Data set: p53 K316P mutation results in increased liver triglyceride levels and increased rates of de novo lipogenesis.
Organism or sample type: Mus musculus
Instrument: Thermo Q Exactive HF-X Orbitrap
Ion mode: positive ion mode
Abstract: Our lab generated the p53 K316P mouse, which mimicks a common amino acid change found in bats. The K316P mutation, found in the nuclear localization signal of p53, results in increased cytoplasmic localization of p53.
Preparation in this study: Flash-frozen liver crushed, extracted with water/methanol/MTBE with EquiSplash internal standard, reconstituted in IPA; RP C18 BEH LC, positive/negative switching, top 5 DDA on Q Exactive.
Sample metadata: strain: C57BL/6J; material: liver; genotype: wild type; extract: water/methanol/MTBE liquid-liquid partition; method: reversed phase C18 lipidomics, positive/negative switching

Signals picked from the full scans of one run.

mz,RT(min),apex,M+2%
597.5184,2.05,7.1e5,-
284.2583,2.05,7.0e5,-
340.2942,2.07,2.1e6,-
487.3514,2.07,8.4e5,-
592.5138,2.09,1.1e6,-
615.5074,2.13,3.3e6,-
246.2298,2.13,2.0e6,-
560.5233,2.13,1.2e6,-
482.3846,2.13,1.1e6,-
361.2729,2.13,9.5e5,-
305.2475,2.13,6.1e5,-
545.3929,2.13,6.0e5,-
212.2010,2.13,5.6e5,-
261.2215,2.16,2.0e7,-
233.2265,2.16,9.9e6,-
613.4920,2.16,9.2e6,-
339.2895,2.16,6.6e6,-
397.3791,2.16,3.9e6,-
591.5101,2.16,2.5e6,-
593.5255,2.16,1.2e6,-
301.2657,2.16,8.8e5,-
265.2437,2.16,5.8e5,-
522.3771,2.16,5.5e5,-
518.3247,2.18,8.4e6,7
243.2108,2.18,5.6e6,-
383.3633,2.18,3.6e6,-
430.4046,2.18,1.4e6,-
218.7155,2.18,7.3e5,-
355.3320,2.20,7.0e5,-
344.2562,2.20,6.9e5,-
372.3112,2.22,2.1e6,-
655.3164,2.22,7.6e5,-
475.3509,2.25,6.4e6,-
294.2793,2.25,6.1e5,-
446.3994,2.27,7.8e5,-
898.6099,2.29,7.0e5,-
491.3251,2.31,1.3e6,-
310.2740,2.31,8.2e5,-
606.2958,2.31,7.0e5,-
554.4894,2.31,5.7e5,-
590.3221,2.34,2.7e6,-
476.3543,2.34,1.8e6,-
258.2793,2.34,6.0e5,-
398.3267,2.36,3.2e6,-
810.5580,2.36,2.0e6,-
332.2560,2.36,1.3e6,-
854.5840,2.36,1.1e6,22
468.3088,2.38,1.7e6,-
334.2507,2.38,1.4e6,-
766.5314,2.41,3.0e6,11
322.2721,2.41,1.3e6,-
316.2402,2.41,1.2e6,-
356.2327,2.43,2.2e6,26
281.2478,2.43,1.8e6,-
253.2526,2.43,1.8e6,-
341.3053,2.43,1.5e6,-
299.2581,2.43,1.3e6,-
226.2166,2.43,1.1e6,-
511.4219,2.43,6.2e5,-
722.5055,2.45,3.6e6,11
505.3405,2.45,3.1e6,-
448.3423,2.45,2.8e6,-
526.2934,2.45,2.7e6,-
385.2738,2.45,1.8e6,-
403.2329,2.45,1.3e6,-
645.4829,2.45,1.3e6,-
276.2324,2.45,7.1e5,-
298.2741,2.48,1.1e7,2
425.2146,2.48,7.7e6,4
566.3220,2.48,6.6e6,-
582.2957,2.48,1.5e6,-
441.1886,2.48,1.3e6,-
526.3287,2.48,1.2e6,-
1063.6735,2.48,9.3e5,20
507.2484,2.48,8.0e5,-
603.4723,2.48,8.0e5,-
657.5050,2.48,7.0e5,-
489.3665,2.50,1.7e7,5
634.4528,2.50,5.1e6,-
307.2632,2.50,1.5e6,-
650.4951,2.50,7.9e5,-
334.2716,2.50,7.6e5,-
467.3847,2.50,7.5e5,-
526.4328,2.50,6.6e5,-
342.3106,2.50,6.4e5,-
605.4881,2.50,6.2e5,-
568.5052,2.50,5.8e5,-
643.4671,2.50,5.7e5,-
573.4006,2.50,5.6e5,-
494.3243,2.52,1.4e7,4
678.4790,2.52,4.9e6,18
649.5127,2.52,7.7e5,-
516.3071,2.52,6.3e5,-
385.3791,2.54,5.5e5,-
424.3422,2.56,1.6e7,4
542.3221,2.56,1.1e7,-
570.3560,2.56,3.0e6,-
558.2959,2.56,2.8e6,10
635.4576,2.56,2.4e6,-
324.2898,2.56,1.8e6,-
483.2487,2.56,1.5e6,-
1039.6726,2.56,1.1e6,-
506.3442,2.56,9.9e5,-
442.3680,2.56,8.4e5,-
502.2934,2.58,2.6e6,-
502.3290,2.58,2.3e6,-
339.3008,2.58,1.2e6,-
661.4783,2.58,1.1e6,-
639.4946,2.58,6.7e5,-
442.3529,2.58,6.1e5,-
501.3663,2.58,5.8e5,-
590.4266,2.61,5.0e6,11
546.4001,2.61,4.0e6,-
348.2874,2.61,2.0e6,-
361.2737,2.61,1.8e6,-
308.2948,2.61,1.0e6,-
346.2718,2.63,3.9e6,-
529.3747,2.63,5.6e5,-
366.3369,2.67,1.2e6,-
337.2738,2.71,9.7e5,-
478.2934,2.71,9.5e5,-
485.3474,2.71,6.8e5,-
503.3820,2.74,4.1e6,-
502.3740,2.74,2.6e6,-
519.3567,2.74,6.4e5,-
458.3478,2.76,1.1e6,-
491.3824,2.76,6.3e5,-
450.3583,2.82,1.2e6,-
546.3562,2.84,1.1e7,6
482.3247,2.84,2.7e6,4
282.2792,2.87,4.2e6,-
419.2772,2.87,7.4e5,-
284.3314,2.93,1.5e6,-
278.2481,2.97,3.5e6,-
508.3409,2.99,1.0e6,-
365.1940,3.06,8.4e5,-
400.3425,3.14,2.3e7,3
517.3984,3.14,1.9e6,-
476.3733,3.16,1.3e6,-
341.2687,3.16,6.2e5,-
682.3412,3.16,5.9e5,-
619.4660,3.16,5.9e5,-
418.3295,3.16,5.6e5,-
649.5111,3.19,8.2e5,-
284.2947,3.19,7.2e5,-
864.5303,3.21,3.8e6,17
632.5080,3.21,1.7e6,-
572.3720,3.21,1.4e6,-
302.3054,3.21,8.3e5,-
607.5031,3.21,8.0e5,-
228.2322,3.23,2.7e7,-
376.3188,3.23,1.8e6,-
342.3366,3.23,1.1e6,-
1108.7885,3.23,7.8e5,-
617.5142,3.23,6.0e5,-
1933.8905,3.23,6.0e5,-
633.4884,3.23,5.9e5,-
786.6333,3.23,5.7e5,-
1291.1332,3.25,1.1e6,-
1294.1108,3.25,7.9e5,-
481.4719,3.25,7.2e5,-
319.2992,3.25,5.7e5,-
631.4738,3.27,5.8e5,-
426.3575,3.29,2.8e7,4
218.7129,3.29,1.6e6,-
378.3363,3.29,9.1e5,-
619.2487,3.29,5.5e5,-
336.3260,3.32,1.1e6,-
496.5425,3.32,9.4e5,-
606.4702,3.32,7.2e5,-
283.2631,3.32,7.2e5,-
580.3597,3.34,1.0e6,-
560.3111,3.34,8.1e5,-
663.2450,3.34,7.0e5,-
608.4853,3.34,6.5e5,-
972.6200,3.34,5.7e5,-
544.3373,3.36,4.2e6,-
641.5098,3.36,1.8e6,-
1039.6710,3.36,1.1e6,-
1044.5862,3.36,1.1e6,-
485.2633,3.36,7.9e5,-
668.3461,3.36,6.7e5,-
534.2956,3.39,1.1e7,8
1017.6869,3.39,5.7e6,18
1024.7312,3.39,3.9e6,20
618.2462,3.39,1.6e6,-
679.3339,3.39,8.9e5,-
657.3418,3.39,8.3e5,-
280.0968,3.39,7.4e5,-
478.3292,3.41,1.9e7,4
459.2480,3.41,1.1e7,-
1013.6537,3.41,8.2e6,21
1154.6196,3.41,2.7e6,-
1508.9864,3.41,1.5e6,-
594.3753,3.41,1.3e6,-
258.1101,3.41,1.2e6,-
550.2585,3.41,9.7e5,-
580.2927,3.41,8.6e5,-
512.4165,3.41,8.4e5,-
502.3475,3.41,7.9e5,-
567.3540,3.41,7.1e5,-
1103.5471,3.41,6.5e5,-
492.3073,3.41,5.9e5,-
254.2477,3.43,2.7e7,-
313.2735,3.43,3.3e6,-
507.4877,3.43,2.9e6,-
374.3030,3.43,2.6e6,-
352.3205,3.43,2.2e6,-
237.2211,3.43,2.1e6,-
1132.6389,3.43,1.8e6,-
218.7151,3.43,1.3e6,-
219.2106,3.43,1.3e6,-
596.2633,3.43,1.2e6,-
587.4767,3.43,1.1e6,-
1947.8793,3.43,6.7e5,-
570.4560,3.43,5.8e5,-
697.3617,3.46,2.7e7,10
1290.6306,3.46,2.5e7,33
890.5453,3.46,2.2e7,18
1273.6039,3.46,2.1e7,32
913.4511,3.46,1.4e7,35
393.0862,3.46,4.3e6,-
368.3520,3.46,3.4e6,-
337.0234,3.46,2.4e6,-
678.3316,3.46,2.4e6,-
309.2785,3.46,1.8e6,-
641.2971,3.46,1.7e6,-
335.2941,3.46,1.5e6,-
630.4704,3.46,9.1e5,-
444.3684,3.46,6.2e5,-
1295.5859,3.48,2.1e7,28
738.4254,3.48,1.8e7,10
724.4097,3.48,1.8e7,9
700.3135,3.48,1.8e7,11
675.2607,3.48,1.4e7,15
525.1804,3.48,6.6e6,-
681.3429,3.48,6.3e6,-
663.4923,3.48,4.5e6,-
696.3801,3.48,3.6e6,-
682.3636,3.48,3.4e6,-
1291.1331,3.48,3.3e6,-
1293.6238,3.48,3.2e6,-
1926.9299,3.48,3.1e6,57
736.4091,3.48,2.6e6,-
1609.2837,3.48,2.6e6,-
1931.8868,3.48,2.5e6,-
633.5175,3.48,2.2e6,-
710.3946,3.48,2.0e6,-
1612.2616,3.48,1.9e6,-
1311.5619,3.48,1.7e6,51
977.4340,3.48,1.5e6,-
623.5000,3.48,1.3e6,-
1296.0873,3.48,1.1e6,-
511.3884,3.48,1.0e6,-
972.4811,3.48,8.4e5,-
449.1484,3.48,6.9e5,-
1374.7209,3.48,6.1e5,-
469.1181,3.48,6.0e5,-
453.1436,3.48,5.9e5,-
452.3732,3.50,6.4e6,-
629.4856,3.50,1.7e6,-
695.3568,3.50,1.5e6,-
632.4832,3.50,1.5e6,-
504.3447,3.50,1.3e6,-
684.3391,3.50,1.2e6,-
878.5446,3.50,1.1e6,-
974.9605,3.50,9.0e5,-
608.4854,3.50,8.0e5,-
916.5615,3.53,4.9e6,17
631.5026,3.53,4.9e6,-
528.3929,3.53,4.6e6,-
551.3814,3.53,2.8e6,-
346.3332,3.53,1.7e6,-
634.4995,3.53,1.2e6,-
526.4308,3.53,6.7e5,-
786.6349,3.53,6.4e5,-
652.5119,3.53,5.9e5,-
661.4770,3.53,5.5e5,-
525.3647,3.55,7.4e5,-
758.5695,3.57,5.0e6,-
782.5699,3.57,3.9e6,-
786.6002,3.57,3.9e6,-
872.7707,3.57,3.9e6,-
760.5824,3.57,2.1e6,-
898.7864,3.57,1.8e6,-
599.5039,3.57,1.8e6,-
900.8003,3.57,1.5e6,-
896.7702,3.57,1.3e6,-
533.5044,3.57,1.1e6,-
870.7554,3.57,1.1e6,-
788.6116,3.57,8.7e5,-
877.7269,3.57,7.9e5,-
602.5216,3.57,7.7e5,-
879.7423,3.57,7.3e5,-
627.5345,3.57,5.9e5,-
454.2927,3.59,7.2e6,-
476.2748,3.62,1.1e6,-
498.2572,3.62,7.1e5,-
643.5135,3.64,7.1e5,-
242.2479,3.66,5.8e6,-
394.3683,3.66,5.7e5,-
487.3528,3.71,6.9e6,4
509.3345,3.71,9.2e5,-
480.3089,3.73,4.8e6,4
245.2266,3.73,4.2e6,-
280.2637,3.76,3.0e7,2
263.2372,3.76,1.1e7,1
559.5203,3.76,3.8e6,8
286.2719,3.76,2.8e6,-
302.2456,3.76,1.7e6,-
339.2896,3.76,1.2e6,-
502.2909,3.76,6.9e5,-
548.3716,3.78,3.0e6,-
540.3669,3.78,8.3e5,-
480.3443,3.78,6.5e5,-
563.2661,3.80,1.9e6,9
478.3895,3.80,7.9e5,-
547.5204,3.94,8.1e5,-
482.3611,3.98,4.1e6,4
644.4962,4.02,7.8e5,-
510.3562,4.05,1.2e7,5
268.2637,4.05,7.1e6,-
508.3772,4.12,1.1e6,-
358.3682,4.20,1.5e6,-
872.7712,4.32,4.4e6,-
758.5696,4.32,3.0e6,-
875.7899,4.32,2.6e6,-
898.7860,4.32,2.3e6,-
782.5702,4.32,2.0e6,-
786.6007,4.32,2.0e6,-
577.5207,4.32,2.0e6,-
900.8011,4.32,1.7e6,-
599.5043,4.32,1.6e6,-
896.7716,4.32,1.5e6,-
435.3949,4.32,1.5e6,-
879.7422,4.32,1.4e6,-
877.7263,4.32,1.3e6,-
810.6010,4.32,1.2e6,-
760.5826,4.32,1.1e6,-
870.7560,4.32,1.1e6,-
902.8155,4.32,9.7e5,-
602.5228,4.32,9.6e5,-
922.7860,4.32,8.8e5,-
877.8037,4.32,8.4e5,-
920.7713,4.32,8.1e5,-
903.7428,4.32,7.4e5,-
895.7148,4.32,6.2e5,-
573.4895,4.32,6.2e5,-
604.5383,4.32,5.7e5,-
269.2265,4.34,6.3e5,-
428.3739,4.38,1.6e7,4
262.2717,4.42,6.5e5,-
298.3470,4.44,2.9e6,-
303.2982,4.44,5.6e5,-
454.3893,4.46,1.3e7,4
511.5203,4.46,3.2e6,8
590.4749,4.51,1.8e6,-
588.4593,4.53,2.3e6,-
297.2900,4.53,1.9e6,-
311.2943,4.53,7.5e5,-
574.4832,4.53,5.8e5,-
537.5355,4.55,1.2e7,7
370.3680,4.55,1.6e6,-
613.4917,4.55,1.3e6,-
316.3211,4.55,1.1e6,-
446.3605,4.55,9.4e5,-
755.6103,4.55,5.8e5,-
284.3311,4.58,1.2e7,-
589.4925,4.58,1.7e6,-
548.4677,4.58,1.2e6,-
1252.9455,4.58,9.7e5,-
404.3134,4.58,9.1e5,-
616.4890,4.58,8.8e5,-
771.6414,4.58,8.8e5,-
790.5227,4.58,7.8e5,-
609.5204,4.58,6.9e5,-
383.2073,4.60,7.6e5,-
1020.7783,4.60,6.8e5,-
396.3835,4.62,1.5e6,-
433.3791,4.62,9.2e5,-
406.3682,4.62,8.8e5,-
1136.8621,4.62,7.5e5,-
832.6353,4.62,6.9e5,-
533.4762,4.62,6.4e5,-
631.5270,4.62,5.7e5,-
647.4990,4.65,2.5e6,-
636.5172,4.65,1.9e6,-
366.2317,4.65,1.3e6,-
372.1751,4.65,9.1e5,-
218.7162,4.65,9.0e5,-
1108.7899,4.65,7.9e5,-
964.7139,4.65,7.4e5,-
625.5156,4.65,7.1e5,-
920.6879,4.65,6.4e5,-
268.2635,4.67,4.5e6,-
480.4049,4.67,4.4e6,-
270.3156,4.67,1.8e6,-
596.5246,4.67,1.4e6,-
324.3260,4.67,8.0e5,-
506.3263,4.67,7.3e5,-
